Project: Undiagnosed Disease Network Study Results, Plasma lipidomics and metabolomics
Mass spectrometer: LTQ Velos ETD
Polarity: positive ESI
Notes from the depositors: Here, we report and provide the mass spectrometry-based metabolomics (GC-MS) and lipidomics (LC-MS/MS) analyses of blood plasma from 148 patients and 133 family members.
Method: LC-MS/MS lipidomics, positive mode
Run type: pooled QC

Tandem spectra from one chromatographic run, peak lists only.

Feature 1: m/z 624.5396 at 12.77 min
S (>50%): 467.365; 327.182
M (10-50%): 607.479; 273.196
W (<10%): 177.099; 221.094; 133.037; 466.727; 606.404; 283.112

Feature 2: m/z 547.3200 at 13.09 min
S (>50%): 529.467
M (10-50%): 530.458; 528.474; 417.233; 487.413; 511.356; 459.262; 489.345
W (<10%): 512.369; 447.228

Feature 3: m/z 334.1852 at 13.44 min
S (>50%): 317.200; 316.360
M (10-50%): 101.130; 157.092; 97.068; 171.214; 169.124; 115.144; 215.044; 113.100

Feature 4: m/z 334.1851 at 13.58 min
S (>50%): 317.262; 316.234
M (10-50%): 169.154; 97.131; 101.132; 299.192; 115.070; 157.043; 99.104; 149.160

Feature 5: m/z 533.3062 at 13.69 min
S (>50%): 515.288
M (10-50%): 516.290; 524.920; 473.274; 475.450; 403.217; 445.361; 489.347; 497.405; 498.442

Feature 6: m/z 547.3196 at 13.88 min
S (>50%): 529.462
M (10-50%): 530.403; 487.362; 528.491; 417.305; 489.449; 512.384
W (<10%): 511.438; 459.438; 503.370

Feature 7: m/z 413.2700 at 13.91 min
S (>50%): 301.122
M (10-50%): 395.281; 313.104; 353.173; 283.208; 325.203
W (<10%): 396.333; 367.260; 209.076; 223.096

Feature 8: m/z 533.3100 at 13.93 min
S (>50%): 515.436; 524.887
M (10-50%): 516.304; 473.204; 475.259; 403.223; 445.414; 497.397; 498.298; 514.513

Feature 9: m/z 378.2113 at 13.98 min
S (>50%): 360.427; 361.320
M (10-50%): 115.129; 99.098; 97.122; 157.122; 248.242; 141.135; 113.099; 343.273

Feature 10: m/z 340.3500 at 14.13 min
S (>50%): 323.368
M (10-50%): 305.354; 322.306; 304.370
W (<10%): 303.338; 270.299; 280.213; 256.323; 281.207; 227.250

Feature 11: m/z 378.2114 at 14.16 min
S (>50%): 360.349; 361.316; 99.050
M (10-50%): 115.125; 157.080; 113.075; 141.179; 111.149; 248.166; 318.263

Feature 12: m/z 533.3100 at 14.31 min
S (>50%): 515.369; 524.817
M (10-50%): 473.235; 516.392; 475.239; 445.262; 402.969; 498.300; 489.346; 497.058

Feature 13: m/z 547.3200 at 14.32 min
S (>50%): 210.185; 227.212
M (10-50%): 530.492
W (<10%): 133.086; 305.138; 109.101; 99.043; 97.064; 255.121; 123.117

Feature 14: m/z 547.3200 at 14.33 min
S (>50%): 529.484; 530.483; 210.196
M (10-50%): 487.188; 528.600; 417.325; 459.327; 227.258; 512.422; 503.106

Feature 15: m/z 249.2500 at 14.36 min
S (>50%): 132.174
M (10-50%): 118.133; 231.191
W (<10%): 189.114; 203.213; 191.182; 207.125; 161.077; 123.125; 213.245

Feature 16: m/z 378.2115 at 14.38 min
S (>50%): 360.361; 361.251
M (10-50%): 157.057; 99.038; 115.158; 359.440; 113.037; 343.242; 123.161; 101.093

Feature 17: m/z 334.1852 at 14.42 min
S (>50%): 317.175; 316.257
M (10-50%): 171.080; 299.095; 113.093; 101.045; 157.090; 274.154; 169.170; 99.106

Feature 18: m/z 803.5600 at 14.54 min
S (>50%): 219.174; 220.177
M (10-50%): 184.073; 221.180
W (<10%): 513.217; 185.077; 742.109; 283.263; 178.190; 658.490

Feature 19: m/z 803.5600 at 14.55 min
S (>50%): 219.131; 220.121
M (10-50%): 786.524; 785.595; 221.102; 730.480
W (<10%): 203.086; 784.482; 729.666; 204.131

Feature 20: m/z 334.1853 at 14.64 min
S (>50%): 317.154; 316.309
M (10-50%): 171.042; 113.083; 215.154; 157.128; 204.182; 149.098; 123.026; 274.205

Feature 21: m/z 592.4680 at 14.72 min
S (>50%): 574.487; 592.461; 575.335
M (10-50%): 557.319; 573.595; 532.271; 534.419; 462.349; 533.388; 583.859

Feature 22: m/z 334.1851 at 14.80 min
S (>50%): 317.124; 316.268
M (10-50%): 101.137; 169.137; 113.100; 97.104; 171.052; 99.002; 215.184; 109.139

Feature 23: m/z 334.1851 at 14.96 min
S (>50%): 317.154; 316.176
M (10-50%): 171.097; 115.095; 101.062; 149.068; 113.068; 169.115; 97.069; 274.202

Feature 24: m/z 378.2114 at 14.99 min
S (>50%): 360.289; 361.201
M (10-50%): 99.089; 115.155; 157.104; 97.095; 113.088; 141.156; 101.119; 359.362

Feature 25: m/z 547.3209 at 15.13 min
S (>50%): 529.446; 530.438; 210.157
M (10-50%): 528.526; 227.215; 417.329; 489.336; 511.596; 512.406; 487.405

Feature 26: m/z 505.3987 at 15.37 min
S (>50%): 487.394; 505.404
M (10-50%): 445.172; 488.348; 496.825; 417.339; 486.540; 443.384; 375.281; 447.355

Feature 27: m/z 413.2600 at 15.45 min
S (>50%): 301.127
M (10-50%): 395.279; 313.112; 353.272; 325.163; 396.180
W (<10%): 394.387; 283.117; 281.187; 255.169

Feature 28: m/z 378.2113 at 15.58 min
S (>50%): 360.323; 361.250; 99.092; 113.112; 115.074
M (10-50%): 97.094; 342.980; 157.042; 248.117; 141.059

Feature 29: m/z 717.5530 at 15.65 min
S (>50%): 184.036
M (10-50%): 699.560
W (<10%): 700.517; 593.576; 657.380; 587.241; 659.516; 658.530; 529.357; 629.476

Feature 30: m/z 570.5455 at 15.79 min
S (>50%): 272.294
M (10-50%): 225.167; 553.403; 254.246; 514.310; 328.292; 496.533
W (<10%): 135.129; 552.502; 149.104

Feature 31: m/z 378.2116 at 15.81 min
S (>50%): 360.296; 361.253; 115.024; 99.016
M (10-50%): 157.144; 359.445; 97.102; 248.180; 318.182; 343.182

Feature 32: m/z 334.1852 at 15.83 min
S (>50%): 316.199; 317.132
M (10-50%): 113.096; 115.071; 171.163; 97.080; 101.106; 169.156; 111.072; 157.083

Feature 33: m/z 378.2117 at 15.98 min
S (>50%): 361.162; 360.272; 99.039
M (10-50%): 123.105; 248.170; 113.043; 115.152; 157.116; 343.192; 318.343

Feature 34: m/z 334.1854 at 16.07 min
S (>50%): 317.256; 316.227
M (10-50%): 215.229; 97.043; 113.033; 157.162; 101.109; 171.154; 169.170; 109.121

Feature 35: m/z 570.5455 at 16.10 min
S (>50%): 272.312
M (10-50%): 225.220; 254.317; 328.345; 496.548
W (<10%): 553.448; 135.120; 149.133; 123.142; 137.136

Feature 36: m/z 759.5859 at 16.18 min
S (>50%): 741.626; 629.438; 699.570; 281.141
M (10-50%): 504.222; 635.553; 282.104; 700.563; 671.575; 742.518

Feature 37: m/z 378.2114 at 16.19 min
S (>50%): 361.202; 360.300; 99.026; 115.107; 97.081
M (10-50%): 157.102; 248.122; 359.326; 123.071; 318.254

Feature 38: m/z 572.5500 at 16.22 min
S (>50%): 225.220; 226.248
M (10-50%): 497.590; 255.311; 329.380; 328.403; 135.156; 137.175; 136.166
W (<10%): 515.608

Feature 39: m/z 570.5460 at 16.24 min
S (>50%): 272.297
M (10-50%): 225.203; 254.295; 328.316; 496.530; 135.077
W (<10%): 271.341; 149.109; 137.098; 553.419

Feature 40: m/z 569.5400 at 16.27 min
S (>50%): 272.332
M (10-50%): 225.200
W (<10%): 135.124; 207.195; 149.156; 123.125; 137.145; 121.152; 153.154; 163.199

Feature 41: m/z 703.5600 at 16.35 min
S (>50%): 184.047
M (10-50%): 185.038; 684.574
W (<10%): 685.663; 186.015; 703.556

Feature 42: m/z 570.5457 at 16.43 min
S (>50%): 553.466; 272.310
M (10-50%): 225.154; 311.352; 552.510; 535.479; 371.270; 254.253; 328.375
W (<10%): 215.123

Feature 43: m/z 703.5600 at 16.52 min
S (>50%): 184.052
M (10-50%): 185.034; 685.599
W (<10%): 186.026; 684.605; 686.625; 671.516

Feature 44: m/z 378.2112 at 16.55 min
S (>50%): 360.314; 361.190; 99.048; 157.118
M (10-50%): 359.443; 115.102; 113.139; 248.222; 318.320; 97.073

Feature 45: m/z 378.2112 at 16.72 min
S (>50%): 360.311; 361.254; 99.108; 115.075
M (10-50%): 157.074; 123.149; 359.325; 113.128; 343.283; 248.235

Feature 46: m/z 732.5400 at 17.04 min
S (>50%): 184.046
M (10-50%): 185.064; 591.536; 715.546
W (<10%): 186.041; 714.661; 672.553; 713.889; 602.410; 658.616

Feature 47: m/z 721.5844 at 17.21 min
S (>50%): 184.092
M (10-50%): 661.510
W (<10%): 721.586; 703.729; 596.626; 597.547; 665.395; 591.479

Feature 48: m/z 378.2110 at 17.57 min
S (>50%): 360.290; 361.178
M (10-50%): 99.132; 97.019; 115.154; 318.300; 157.135; 113.075; 343.241; 123.149

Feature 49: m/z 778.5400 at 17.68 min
S (>50%): 595.469; 719.461; 146.982
M (10-50%): 778.534; 573.487
W (<10%): 184.073; 463.221; 441.238; 522.295

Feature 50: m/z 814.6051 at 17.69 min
S (>50%): 184.073; 502.329
M (10-50%): 814.594; 503.333; 524.312
W (<10%): 504.342; 796.574; 104.106; 631.537; 472.253

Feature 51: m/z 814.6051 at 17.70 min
S (>50%): 756.634
M (10-50%): 673.745
W (<10%): 502.382; 755.615; 673.020; 674.536; 796.721; 754.623; 797.618; 503.442

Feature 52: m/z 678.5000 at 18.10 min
S (>50%): 537.477
M (10-50%): 184.073; 536.475
W (<10%): 535.471; 678.493; 133.086; 210.193; 95.085; 109.101; 252.233

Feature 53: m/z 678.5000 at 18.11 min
S (>50%): 537.487
M (10-50%): 536.695; 535.572
W (<10%): 538.118; 661.484

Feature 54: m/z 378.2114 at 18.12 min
S (>50%): 360.307; 361.247
M (10-50%): 99.074; 157.117; 111.135; 248.153; 97.132; 359.332; 195.166; 343.282

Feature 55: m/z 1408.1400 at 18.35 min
S (>50%): 704.678; 703.757; 887.753; 886.846
M (10-50%): 705.644; 888.722
W (<10%): 886.213; 718.681; 717.666; 686.658

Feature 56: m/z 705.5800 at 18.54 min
S (>50%): 184.073
M (10-50%): 185.077; 186.077
W (<10%): 125.000

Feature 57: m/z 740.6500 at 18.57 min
S (>50%): 184.086
M (10-50%): 185.062; 722.744
W (<10%): 710.846; 186.073; 599.618; 721.696; 723.694; 711.716; 680.628

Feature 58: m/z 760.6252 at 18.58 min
S (>50%): 577.562; 701.555
M (10-50%): 184.073; 146.982
W (<10%): 185.077; 760.628; 537.569; 555.581; 186.077; 578.569

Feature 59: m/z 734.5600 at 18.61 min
S (>50%): 184.095
M (10-50%): 185.068; 186.183

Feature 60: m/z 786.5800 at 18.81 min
S (>50%): 184.073
M (10-50%): 185.077; 186.078
W (<10%): 187.081; 645.485; 125.000; 164.009; 623.504; 120.966

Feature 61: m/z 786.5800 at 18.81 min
S (>50%): 184.059
M (10-50%): 185.058; 186.071; 743.562; 645.596
W (<10%): 187.030; 663.612; 498.497; 188.119

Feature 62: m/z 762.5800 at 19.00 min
S (>50%): 184.073
M (10-50%): 186.077; 185.077
W (<10%): 187.081; 125.000; 188.082

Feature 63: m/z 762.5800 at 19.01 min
S (>50%): 184.070
M (10-50%): 185.100; 186.066
W (<10%): 187.056; 499.496; 188.130; 498.557

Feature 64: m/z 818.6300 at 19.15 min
S (>50%): 184.063
M (10-50%): 760.656; 759.631; 780.647
W (<10%): 635.581; 800.674; 758.790; 502.364; 690.237; 799.556

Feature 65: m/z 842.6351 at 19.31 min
S (>50%): 659.501; 184.073; 146.982
M (10-50%): 637.520; 783.501
W (<10%): 496.083; 600.239; 219.760; 91.072; 427.020

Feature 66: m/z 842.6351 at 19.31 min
S (>50%): 783.531; 784.710
M (10-50%): 659.522
W (<10%): 184.120; 502.344

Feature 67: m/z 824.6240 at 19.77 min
S (>50%): 184.073
M (10-50%): 185.077; 162.955; 198.088; 765.475
W (<10%): 641.567; 186.077; 164.952; 146.980; 328.365

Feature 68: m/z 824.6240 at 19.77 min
S (>50%): 765.558
M (10-50%): 766.630; 764.728
W (<10%): 641.568; 184.167; 185.076; 807.657; 789.700; 806.719; 640.638

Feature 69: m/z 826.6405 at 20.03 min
S (>50%): 767.560; 768.663
M (10-50%): 808.734; 464.432; 766.724; 184.156; 463.566; 765.401; 685.325; 643.487

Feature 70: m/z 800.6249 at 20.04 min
S (>50%): 184.071; 742.709
M (10-50%): 741.681; 185.061; 464.520
W (<10%): 771.145; 676.611; 782.825; 771.762; 186.088

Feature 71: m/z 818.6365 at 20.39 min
S (>50%): 760.687
M (10-50%): 759.633; 184.107
W (<10%): 758.822; 635.657; 690.009; 653.572; 677.682; 478.487; 800.584

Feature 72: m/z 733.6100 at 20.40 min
S (>50%): 184.073
M (10-50%): 185.077; 186.077
W (<10%): 125.000

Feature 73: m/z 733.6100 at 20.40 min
S (>50%): 184.091
M (10-50%): 185.072; 715.731; 186.068
W (<10%): 609.691; 656.607

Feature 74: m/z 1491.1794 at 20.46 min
S (>50%): 943.639; 760.614; 731.601
W (<10%): 774.618; 745.593; 863.714; 713.620; 914.797; 884.598; 1432.165

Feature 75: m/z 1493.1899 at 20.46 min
S (>50%): 944.711; 761.605; 945.711
M (10-50%): 760.593; 732.639; 943.655; 762.615; 731.679; 733.718
W (<10%): 775.721

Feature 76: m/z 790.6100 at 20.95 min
S (>50%): 184.073
M (10-50%): 186.077; 185.077
W (<10%): 187.081; 125.000; 188.082

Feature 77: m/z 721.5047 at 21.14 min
S (>50%): 184.073
M (10-50%): 280.298; 185.076
W (<10%): 558.126; 272.233; 417.286; 298.344; 675.601; 198.940; 149.880

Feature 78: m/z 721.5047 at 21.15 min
S (>50%): 184.117
M (10-50%): 703.601; 597.691; 281.324; 661.526; 185.108; 596.981; 704.809; 676.232; 403.454

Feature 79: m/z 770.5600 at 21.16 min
S (>50%): 629.612
M (10-50%): 628.705; 627.656
W (<10%): 711.539; 184.076; 587.562; 630.488

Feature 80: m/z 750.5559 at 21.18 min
S (>50%): 184.073
M (10-50%): 185.077; 146.982
W (<10%): 186.077; 626.518; 387.287; 625.514; 604.539; 124.999; 603.534

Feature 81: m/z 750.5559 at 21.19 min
S (>50%): 625.577; 184.056; 626.606
M (10-50%): 390.298; 185.072; 392.333; 364.234
W (<10%): 732.729; 707.583; 663.510

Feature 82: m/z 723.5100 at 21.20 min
S (>50%): 664.580; 663.571
M (10-50%): 599.630; 705.512; 706.621; 625.676; 598.640; 184.163
W (<10%): 576.661; 186.185

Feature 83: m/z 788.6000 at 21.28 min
S (>50%): 184.086
M (10-50%): 185.044
W (<10%): 186.041; 504.278; 525.448

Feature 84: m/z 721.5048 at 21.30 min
S (>50%): 184.073
M (10-50%): 185.077; 186.077
W (<10%): 125.000

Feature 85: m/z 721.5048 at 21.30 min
S (>50%): 184.073
M (10-50%): 185.076; 186.037
W (<10%): 283.316; 480.431; 596.728; 478.534; 575.498; 704.523; 703.624

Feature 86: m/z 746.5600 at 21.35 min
S (>50%): 184.034
M (10-50%): 605.544; 185.024
W (<10%): 604.572; 728.626; 505.410; 603.593; 727.675; 186.119; 504.356

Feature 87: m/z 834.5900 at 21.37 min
S (>50%): 651.531; 775.523
M (10-50%): 146.982; 834.598; 629.550
W (<10%): 652.540; 491.253; 776.530; 184.073; 550.326

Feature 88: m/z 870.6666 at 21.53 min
S (>50%): 184.073
M (10-50%): 309.277
W (<10%): 528.345; 733.986; 307.264; 92.955; 506.380; 515.296; 828.712; 826.947

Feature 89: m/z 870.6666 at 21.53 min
S (>50%): 812.694
M (10-50%): 811.679
W (<10%): 810.667; 528.433; 853.142; 309.373; 687.704; 834.774; 490.461; 184.030

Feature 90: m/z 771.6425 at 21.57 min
S (>50%): 184.059
M (10-50%): 711.604; 753.699
W (<10%): 712.574; 710.656; 185.023; 504.396; 367.320

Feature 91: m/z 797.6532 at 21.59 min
S (>50%): 184.056
M (10-50%): 779.705
W (<10%): 737.604; 185.030; 738.578; 186.077; 528.360; 527.349; 755.579

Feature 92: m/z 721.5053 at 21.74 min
S (>50%): 184.034
M (10-50%): 597.620; 661.486; 703.674
W (<10%): 591.372; 702.919; 283.231; 185.081; 704.533; 663.645

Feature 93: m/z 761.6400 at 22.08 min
S (>50%): 184.076
M (10-50%): 185.059; 743.793
W (<10%): 186.048; 742.816

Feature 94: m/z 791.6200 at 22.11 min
S (>50%): 184.078
M (10-50%): 185.043; 186.050
W (<10%): 762.186; 525.360; 526.446

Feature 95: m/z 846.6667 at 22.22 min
S (>50%): 184.073
M (10-50%): 787.557; 663.567; 146.982
W (<10%): 283.262; 309.278; 266.198; 418.146; 577.472; 646.044

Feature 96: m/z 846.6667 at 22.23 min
S (>50%): 788.708; 787.649
W (<10%): 184.124; 816.940; 816.096; 663.659; 833.774; 786.544; 807.762; 829.198

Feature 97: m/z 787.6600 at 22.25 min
S (>50%): 184.111
M (10-50%): 185.072; 769.744
W (<10%): 768.742; 186.074

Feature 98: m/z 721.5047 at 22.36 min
S (>50%): 184.073; 425.311
M (10-50%): 425.812; 580.536; 416.305; 185.076
W (<10%): 109.100; 95.085; 283.261; 691.804

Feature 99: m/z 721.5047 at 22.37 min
S (>50%): 425.436; 580.580
M (10-50%): 184.051; 703.602; 661.480; 465.367; 579.654; 704.623
W (<10%): 591.329; 283.207

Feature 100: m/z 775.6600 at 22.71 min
S (>50%): 184.073
M (10-50%): 185.077; 198.089
W (<10%): 186.077; 125.000; 199.092

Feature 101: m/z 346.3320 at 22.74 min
S (>50%): 272.307
M (10-50%): 135.077; 121.074; 271.327; 149.128
W (<10%): 81.077; 95.124; 97.090; 172.200; 98.136

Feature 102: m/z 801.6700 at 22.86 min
S (>50%): 184.091
M (10-50%): 782.711; 185.035
W (<10%): 783.717; 186.019

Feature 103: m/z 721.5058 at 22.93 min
S (>50%): 661.570; 703.571
M (10-50%): 704.522; 597.641; 702.758; 663.529; 691.350; 184.153; 591.389; 283.327

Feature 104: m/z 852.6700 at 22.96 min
S (>50%): 184.025
M (10-50%): 793.589; 792.637; 185.043
W (<10%): 186.044; 809.663; 669.718; 668.576; 566.517; 565.539

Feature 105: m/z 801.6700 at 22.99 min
S (>50%): 184.073
M (10-50%): 198.089; 185.077
W (<10%): 186.077; 125.000; 199.092

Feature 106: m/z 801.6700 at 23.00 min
S (>50%): 184.065
M (10-50%): 198.066; 782.722; 185.035
W (<10%): 783.723; 801.680; 186.073; 199.039

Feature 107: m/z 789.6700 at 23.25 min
S (>50%): 184.085
M (10-50%): 770.705; 185.045
W (<10%): 771.718; 186.024

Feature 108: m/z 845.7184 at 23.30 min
S (>50%): 827.760; 184.069
M (10-50%): 607.420; 786.622; 816.229; 662.555; 785.766; 809.721; 816.937; 789.193

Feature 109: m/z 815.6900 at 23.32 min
S (>50%): 184.080
M (10-50%): 797.718; 185.062
W (<10%): 186.056; 806.707; 796.640; 514.055; 604.925; 787.743

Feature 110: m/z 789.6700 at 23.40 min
S (>50%): 184.067
M (10-50%): 185.077; 770.832; 771.796
W (<10%): 186.115; 770.174

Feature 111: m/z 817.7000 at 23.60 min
S (>50%): 184.049
M (10-50%): 185.017; 799.737
W (<10%): 186.110; 788.502; 798.777; 757.720; 774.654; 800.761; 758.798

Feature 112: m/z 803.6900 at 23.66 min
S (>50%): 184.073
M (10-50%): 185.077
W (<10%): 186.077; 679.617; 678.630; 760.531; 684.123; 439.264; 146.982

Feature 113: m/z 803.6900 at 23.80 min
S (>50%): 184.066
M (10-50%): 784.710; 185.053
W (<10%): 785.757; 186.051

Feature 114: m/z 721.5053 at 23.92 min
S (>50%): 703.657; 661.674
M (10-50%): 702.884; 591.386; 704.433; 663.712; 661.041; 633.548; 283.277; 597.579

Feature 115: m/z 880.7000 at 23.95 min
S (>50%): 184.049
M (10-50%): 185.072
W (<10%): 820.753; 821.732; 186.063; 593.599; 592.591; 696.827; 862.854; 697.773

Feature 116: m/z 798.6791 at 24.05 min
S (>50%): 184.073
M (10-50%): 264.268
W (<10%): 185.077; 278.286; 125.000; 252.265; 311.293; 615.620; 747.476; 659.222

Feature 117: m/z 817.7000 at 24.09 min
S (>50%): 184.049
M (10-50%): 693.693; 799.789; 185.058; 671.633
W (<10%): 186.028; 798.659; 692.716; 757.651; 800.779

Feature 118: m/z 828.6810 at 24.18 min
S (>50%): 184.084
M (10-50%): 768.783
W (<10%): 799.464; 810.957; 769.713; 798.598; 810.026; 566.491; 767.687; 811.709
